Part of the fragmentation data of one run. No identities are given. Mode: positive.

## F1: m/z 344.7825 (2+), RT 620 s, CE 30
57.071:296 58.066:999 59.069:34 89.060:113 123.117:36 133.087:63 140.144:764 141.147:79 177.113:34 230.181:47 254.173:85 280.187:34 286.244:40 308.793:72 309.293:39 313.136:33 327.199:34 365.314:82 393.310:302 394.311:57 419.324:57 438.284:57 477.433:45 504.452:108 505.429:189 506.434:63 532.440:51 550.408:73

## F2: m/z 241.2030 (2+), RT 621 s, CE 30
57.071:33 58.066:999 59.070:34 67.055:35 69.071:33 69.861:53 81.071:162 84.081:62 95.086:45 113.060:36 121.101:59 123.118:385 124.120:33 135.118:43 140.144:93 223.133:38 241.203:354 342.267:935 343.266:174 464.379:36

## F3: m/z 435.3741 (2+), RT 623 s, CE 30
70.476:55 71.086:72 75.027:40 85.102:52 117.074:66 131.090:30 140.144:999 141.147:64 283.282:35 301.295:53 357.354:55 435.376:95 479.350:147 591.468:108 618.487:294 619.486:77 730.612:305 731.610:131 757.612:42

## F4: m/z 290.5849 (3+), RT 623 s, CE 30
123.117:40 140.144:999 141.147:65 167.107:32 169.087:106 227.128:57 309.247:40 309.748:49 365.804:126 366.310:69 479.348:383 480.345:105 591.469:317 592.479:120

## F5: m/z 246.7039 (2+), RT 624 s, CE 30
57.071:630 58.066:125 69.892:72 97.728:36 123.118:60 140.144:287 181.637:192 182.138:50 190.643:999 191.143:209 193.121:65 211.134:32 229.145:35 241.140:118 307.189:45 363.251:107 380.275:421 381.282:89

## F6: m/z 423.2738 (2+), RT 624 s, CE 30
71.685:48 73.066:34 80.055:159 87.044:63 89.060:999 102.068:193 124.081:122 131.071:41 133.086:692 140.144:97 146.094:45 155.099:69 160.043:46 177.113:190 793.002:32

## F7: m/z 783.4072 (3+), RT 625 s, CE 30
197.128:423 201.088:252 242.148:177 243.134:999 249.125:196 270.107:136 272.089:315 277.116:258 290.099:524 385.138:367 403.141:495 516.225:370 914.481:266 914.972:207 935.483:209 935.994:288 957.015:361 957.521:302 971.007:527 971.523:462 972.012:275 1030.550:137 1044.534:166 1045.037:218 1198.651:191 1217.606:144 1345.743:165 1346.689:221

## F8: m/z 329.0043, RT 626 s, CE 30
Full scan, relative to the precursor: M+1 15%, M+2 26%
58.066:92 98.984:999 140.144:65 174.992:88 176.990:34

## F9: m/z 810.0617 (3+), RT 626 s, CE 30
197.128:396 201.087:275 242.148:170 243.134:999 270.107:191 272.089:334 277.116:260 290.099:575 303.139:218 385.139:311 403.141:593 516.227:258 869.964:162 891.985:150 905.477:243 926.992:184 948.008:202 948.507:254 958.504:180 962.003:313 962.513:400 991.531:184 1000.505:212 1011.490:156 1021.542:194 1022.038:248 1036.032:295 1036.538:193

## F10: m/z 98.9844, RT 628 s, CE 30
55.055:12 70.066:9 71.050:15 79.056:5 80.975:7 83.086:10 88.074:5 98.985:999

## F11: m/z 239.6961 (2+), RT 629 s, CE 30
57.071:325 58.066:219 59.050:174 89.061:208 95.086:67 103.039:59 105.034:174 109.101:72 123.080:154 133.087:117 138.084:51 140.144:91 152.617:68 163.075:231 174.629:348 175.131:94 179.106:82 181.087:109 183.635:999 184.136:125 193.121:86 206.515:49 221.117:53 225.042:157 227.125:129 276.291:49 349.236:144 366.263:89

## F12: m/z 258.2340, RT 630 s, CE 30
57.071:142 58.066:999 72.021:39 140.144:330 141.147:45 177.129:48 195.138:48 205.123:32 241.143:64

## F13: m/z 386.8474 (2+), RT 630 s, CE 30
57.071:175 58.066:695 140.144:999 141.147:58 382.294:106 494.416:51 521.429:239 522.434:52 633.553:160 634.548:56 660.563:47

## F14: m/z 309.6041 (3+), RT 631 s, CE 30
72.077:37 140.144:999 141.147:97 174.059:38 281.916:31 302.280:33 353.276:61 464.417:38 492.409:220 493.417:70 603.547:35 604.533:117 605.535:55 631.557:43

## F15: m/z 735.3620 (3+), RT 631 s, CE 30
184.108:432 187.108:390 209.092:926 212.091:370 216.099:530 226.118:999 229.118:448 244.129:383 285.168:313 344.125:423 347.135:523 359.155:616 416.182:319 462.166:628 490.158:609 541.515:325 733.274:575 746.366:496 750.307:344 791.880:561 814.393:508 863.936:410 1037.488:341 1183.603:454 1211.588:472 1323.688:353 1341.684:890 1421.774:402

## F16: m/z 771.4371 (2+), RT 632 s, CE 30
120.081:90 169.133:880 170.137:98 183.149:152 197.128:944 198.132:96 211.145:145 229.118:93 284.160:89 302.170:999 303.173:176 512.312:73 784.435:135 903.498:185 904.503:92 931.487:324 932.508:153 1002.562:550 1003.584:342 1030.564:452 1031.567:260 1032.575:79 1212.727:714 1213.729:549 1214.731:179 1240.722:367 1241.717:326 1242.714:123

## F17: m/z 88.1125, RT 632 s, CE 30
56.050:39 69.071:33 70.066:999 72.999:106

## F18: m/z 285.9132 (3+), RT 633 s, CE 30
61.011:37 65.066:34 72.103:53 73.040:97 97.065:55 101.060:53 109.101:54 111.407:36 121.101:51 123.117:128 138.208:34 140.144:999 141.147:80 160.978:39 177.069:52 238.876:39 249.147:43 251.129:55 269.137:41 270.082:37 358.800:142 359.303:45 465.327:258 466.331:76 543.685:37 559.760:36 577.452:164 578.453:84

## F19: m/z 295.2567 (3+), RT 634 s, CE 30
140.144:999 141.147:93 218.867:51 226.894:38 236.878:177 250.894:156 254.888:114 268.903:189 281.912:56 316.751:46 372.812:131 373.317:84 493.366:435 494.364:112 519.378:37 605.481:240 606.486:88

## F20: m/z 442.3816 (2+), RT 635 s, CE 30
140.144:999 141.147:66 442.386:47 493.366:155 494.362:34 605.480:99 632.494:273 633.505:88 744.614:263 745.617:122 771.635:40

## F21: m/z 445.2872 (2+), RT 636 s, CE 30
70.684:86 80.055:107 87.045:90 88.076:73 89.060:999 90.064:49 102.068:178 124.080:129 133.086:722 140.144:58 146.094:72 155.099:69 155.602:41 168.107:31 177.113:192 221.139:34

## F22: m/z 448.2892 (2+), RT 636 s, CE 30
70.066:999 70.237:136 71.086:37 85.102:44 86.097:395 87.101:40 97.065:60 99.044:39 113.059:32 132.102:177 140.144:161 149.023:54 169.133:192 197.128:115 290.761:32 328.223:37 412.884:47 430.895:39 455.274:189 540.360:255 541.360:48 568.363:830 569.355:194 570.358:37 687.767:32 736.489:181 737.492:59 764.482:95

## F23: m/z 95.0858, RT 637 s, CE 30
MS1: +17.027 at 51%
55.055:165 67.055:771 95.086:999

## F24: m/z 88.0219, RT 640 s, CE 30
56.051:35 69.071:67 70.066:999 72.999:95

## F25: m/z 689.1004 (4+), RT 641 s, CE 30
216.099:277 229.118:435 287.151:482 550.309:298 627.810:725 628.303:291 636.310:951 636.813:304 641.317:383 641.811:521 665.339:999 666.349:399 680.689:300 682.359:287 693.361:269 726.374:572 726.708:784 727.043:765 765.404:338 831.430:280 908.482:292 1020.552:288 1089.064:370 1090.053:294 1211.588:482 1454.409:266 2348.055:285 2489.461:271

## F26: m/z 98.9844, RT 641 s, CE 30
55.055:12 62.973:5 70.066:6 71.050:8 72.045:6 80.975:8 83.086:9 98.985:999

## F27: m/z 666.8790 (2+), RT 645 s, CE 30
129.102:595 157.134:153 185.129:223 197.128:186 199.181:122 204.134:404 242.152:999 243.152:105 244.093:181 278.112:196 285.190:194 310.213:161 313.189:632 315.132:293 381.254:137 388.254:127 407.159:168 426.275:157 428.209:124 461.169:150 478.195:286 546.255:110 563.280:105 574.254:137 591.280:210 794.407:264 907.485:228 1020.552:106

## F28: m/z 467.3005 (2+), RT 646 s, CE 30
73.029:41 80.055:121 87.045:111 89.060:999 99.044:34 102.067:165 117.092:32 124.081:132 131.071:59 133.086:681 140.144:75 146.094:63 155.099:82 177.113:201 221.139:51 303.565:32 365.526:32 380.127:31 742.034:32

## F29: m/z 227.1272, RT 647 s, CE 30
57.070:224 67.055:225 69.071:355 81.071:397 83.086:458 90.977:571 93.071:260 95.086:753 97.102:289 99.044:654 100.112:265 107.086:396 109.101:544 113.060:254 121.101:964 123.080:999 135.118:418 137.133:281 139.111:384 149.096:470 163.113:470 167.107:249 169.087:495 181.121:381 184.098:220 191.106:371 209.117:317 227.126:743

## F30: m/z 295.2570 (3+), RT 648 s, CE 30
69.978:107 84.081:49 123.117:101 124.113:75 140.144:999 141.147:87 157.050:34 158.053:33 218.867:60 226.894:60 236.878:228 250.895:289 254.888:163 268.903:252 281.916:116 316.751:59 372.819:52 493.367:407 494.365:93 519.378:38 605.482:193 606.482:53 632.491:43

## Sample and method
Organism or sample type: Homo sapiens
Mass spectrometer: Agilent 6545 QTOF
Extract: 80% methanol
Material: breast cancer cells
Strain: MDA-MB-231
Genotype: KDM2B knockdown (shKDM2B)
Sample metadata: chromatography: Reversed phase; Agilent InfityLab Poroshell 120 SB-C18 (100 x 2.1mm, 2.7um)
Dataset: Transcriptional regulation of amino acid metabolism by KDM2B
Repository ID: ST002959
